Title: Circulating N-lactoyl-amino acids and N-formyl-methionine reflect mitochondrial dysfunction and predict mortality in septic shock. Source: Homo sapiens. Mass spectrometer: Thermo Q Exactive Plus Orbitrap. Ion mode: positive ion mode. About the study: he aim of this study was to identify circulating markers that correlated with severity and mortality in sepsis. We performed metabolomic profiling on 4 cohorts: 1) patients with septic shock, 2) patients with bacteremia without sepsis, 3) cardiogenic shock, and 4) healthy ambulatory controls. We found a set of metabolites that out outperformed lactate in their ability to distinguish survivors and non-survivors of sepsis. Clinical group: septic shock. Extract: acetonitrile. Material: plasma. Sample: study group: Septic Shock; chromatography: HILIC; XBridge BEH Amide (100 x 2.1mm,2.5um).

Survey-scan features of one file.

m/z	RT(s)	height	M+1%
71.060	202	4.5e4	-
312.130	204	1.0e6	11
175.071	204	4.7e5	11
272.186	204	3.9e5	-
180.088	204	3.0e5	-
133.050	204	2.6e5	-
410.144	204	1.5e5	-
286.160	204	1.1e5	-
296.214	204	1.1e5	-
177.087	204	9.9e4	-
219.080	204	6.1e4	-
167.045	204	6.0e4	-
720.850	204	4.4e4	-
229.082	205	4.8e5	-
142.086	205	4.7e5	-
368.254	205	4.4e5	38
240.071	205	4.4e5	-
157.061	205	2.4e5	-
211.071	205	2.0e5	-
156.077	205	1.8e5	-
220.137	205	1.7e5	-
97.028	205	1.5e5	-
328.212	205	1.2e5	-
299.237	205	1.2e5	-
735.499	205	1.2e5	-
85.028	205	1.2e5	-
122.096	205	1.2e5	-
203.110	205	1.1e5	-
205.034	205	1.1e5	-
269.074	205	8.6e4	-
223.097	205	7.8e4	-
518.295	205	6.3e4	-
286.157	205	5.9e4	-
181.086	205	5.5e4	-
782.569	205	5.0e4	-
160.133	206	5.8e5	10
114.128	206	2.4e5	-
359.196	206	1.8e5	31
155.081	206	6.9e4	-
351.066	206	6.3e4	-
